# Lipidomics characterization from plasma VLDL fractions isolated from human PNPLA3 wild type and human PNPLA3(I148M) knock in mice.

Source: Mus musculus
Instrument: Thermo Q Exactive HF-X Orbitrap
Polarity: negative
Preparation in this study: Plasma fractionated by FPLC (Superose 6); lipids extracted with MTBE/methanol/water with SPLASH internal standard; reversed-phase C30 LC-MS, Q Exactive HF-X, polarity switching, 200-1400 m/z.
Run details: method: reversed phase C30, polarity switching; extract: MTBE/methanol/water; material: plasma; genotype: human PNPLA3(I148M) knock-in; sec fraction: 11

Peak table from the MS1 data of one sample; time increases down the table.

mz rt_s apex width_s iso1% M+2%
472.9123 482 5.3e4 15 - -
548.8828 483 7.8e4 9 - -
688.9579 483 7.3e4 4 - -
572.8217 483 6.0e4 5 - -
452.9236 484 9.1e4 22 - -
844.9487 484 6.6e4 19 - -
362.9419 484 6.4e4 11 - -
773.6438 485 8.3e4 15 - -
249.1188 486 8.8e4 24 - -
325.1846 488 6.8e4 8 - -
372.1277 489 8.0e4 11 - -
480.9611 489 6.3e4 10 - -
598.9224 489 6.3e4 11 - -
343.1241 489 5.8e4 10 - -
582.8820 490 7.4e4 21 - -
249.2138 492 1.0e5 38 - -
486.9522 492 5.7e4 11 - -
666.8450 492 5.1e4 4 - -
456.8982 493 7.6e4 22 - -
576.8827 493 5.1e4 5 - -
242.1766 495 9.6e4 71 - -
616.8701 495 9.1e4 27 - -
247.7948 495 8.8e4 188 - -
280.0900 495 6.6e4 8 - -
212.9649 495 5.7e4 5 - -
225.8971 496 2.0e5 9 - -
224.9990 496 1.4e5 15 - -
469.7817 496 1.0e5 6 - -
250.1606 496 9.0e4 58 - -
230.0415 496 6.8e4 21 - -
399.9598 496 5.1e4 4 - -
508.8933 496 4.9e4 6 - -
634.8814 497 7.9e4 54 - -
557.8340 498 7.1e4 6 - -
225.9082 498 5.8e4 7 - -
346.9974 499 8.5e4 16 - -
540.9240 499 7.3e4 32 - -
838.9484 499 7.2e4 16 - -
227.0280 499 5.5e4 7 - -
210.8839 500 1.9e5 5 - -
458.8948 500 8.6e4 35 - -
668.8424 500 6.7e4 4 - -
248.8292 501 9.9e4 78 - -
325.1845 501 8.9e4 19 - -
262.9896 501 8.7e4 39 - -
346.8846 501 7.1e4 11 - -
284.9428 501 5.0e4 8 - -
245.9890 502 8.1e4 59 - -
372.1140 503 8.0e4 58 - -
369.1033 503 5.6e4 7 - -
621.8676 504 8.8e4 8 - -
244.1139 504 7.9e4 16 - -
367.1355 504 6.8e4 7 - -
304.9145 505 5.3e4 9 - -
626.8557 506 7.2e4 5 - -
212.9107 506 5.8e4 11 - -
514.8937 506 5.7e4 6 - -
548.8825 506 4.9e4 7 - -
587.9060 507 6.7e4 9 - -
424.8888 508 1.6e5 16 - -
250.9806 508 1.1e5 27 - -
212.9649 508 7.3e4 19 - -
500.9067 508 7.1e4 38 - -
844.9478 508 5.9e4 10 - -
492.8561 509 7.1e4 11 - -
237.0757 509 5.8e4 24 - -
486.9524 510 6.2e4 14 - -
466.9447 510 6.1e4 5 - -
602.8538 511 6.9e4 33 - -
243.0604 512 1.1e5 11 - -
249.1178 512 9.1e4 36 - -
472.9361 512 8.9e4 59 - -
235.9192 512 6.5e4 8 - -
514.9215 512 6.4e4 10 - -
343.1242 514 5.3e4 9 - -
586.8385 514 7.3e4 6 - -
248.7301 515 1.5e5 105 - -
242.1766 515 7.0e4 5 - -
249.1207 517 6.8e4 10 - -
554.9392 517 5.0e4 5 - -
384.9485 518 5.0e4 4 - -
201.0989 519 7.7e4 43 - -
230.0415 520 6.9e4 48 - -
239.0672 520 5.4e4 7 - -
249.2139 522 1.0e5 16 - -
249.2193 522 6.3e4 8 - -
814.6015 523 7.7e4 12 - -
838.9487 524 8.1e4 22 - -
384.9486 525 6.4e4 18 - -
372.1275 526 6.0e4 10 - -
362.9415 526 5.5e4 17 - -
280.0899 527 6.2e4 12 - -
346.8847 528 6.8e4 10 - -
378.9325 528 6.3e4 9 - -
347.8761 528 5.3e4 9 - -
249.9640 529 8.5e4 4 - -
452.9232 529 8.3e4 32 - -
231.0484 529 6.6e4 15 - -
224.9948 529 1.4e5 17 - -
299.0979 531 8.6e4 31 - -
